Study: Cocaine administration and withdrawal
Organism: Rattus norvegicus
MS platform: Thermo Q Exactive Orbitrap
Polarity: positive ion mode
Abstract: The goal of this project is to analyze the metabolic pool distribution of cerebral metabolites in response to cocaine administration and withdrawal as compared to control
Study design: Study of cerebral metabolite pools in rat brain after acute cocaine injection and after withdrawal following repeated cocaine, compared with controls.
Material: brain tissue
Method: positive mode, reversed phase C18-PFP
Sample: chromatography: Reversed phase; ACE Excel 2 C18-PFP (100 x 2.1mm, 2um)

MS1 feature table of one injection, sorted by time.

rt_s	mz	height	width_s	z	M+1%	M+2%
136	431.1	7.6e4	2	-	-	-
136	162.0	6.0e4	19	-	-	-
136	646.0	5.4e4	2	1	34	-
136	148.1	4.1e4	20	-	-	-
136	464.6	9.2e4	3	-	-	-
136	168.1	7.4e4	3	-	-	-
136	295.1	7.0e4	2	-	-	-
137	696.9	9.2e4	2	-	-	-
137	621.0	4.5e4	2	1	35	-
137	316.3	1.4e5	2	1	22	10
137	696.3	7.5e4	2	-	-	-
137	229.2	5.8e4	3	-	-	-
138	500.0	3.5e4	4	-	-	-
138	367.9	1.5e5	3	-	-	-
138	764.6	7.9e4	2	-	-	-
139	481.9	7.0e4	2	-	-	-
139	448.2	4.0e4	2	-	-	-
139	221.2	1.4e5	7	-	-	-
139	296.2	4.0e4	2	-	-	-
139	222.2	7.3e4	4	-	-	-
139	139.2	4.6e4	7	-	-	-
139	292.4	4.6e4	4	-	-	-
140	300.4	8.0e4	2	-	-	-
140	206.1	6.4e4	2	-	-	-
140	249.2	6.6e4	16	-	-	-
140	281.2	6.1e4	2	-	-	-
140	709.0	4.5e4	2	-	-	-
140	282.2	3.5e4	2	-	-	-
140	96.0	1.0e5	6	-	-	-
140	194.1	9.7e4	2	-	-	-
140	274.0	6.8e4	2	1	26	-
140	460.4	3.3e4	3	-	-	-
141	226.0	8.3e4	2	-	-	-
141	195.0	6.8e4	20	-	-	-
141	89.3	3.5e4	4	-	-	-
141	306.2	9.6e4	2	-	-	-
141	176.1	4.4e4	2	-	-	-
142	295.2	6.3e4	2	-	-	-
142	137.2	4.5e4	3	-	-	-
142	469.2	7.4e4	2	1	23	-
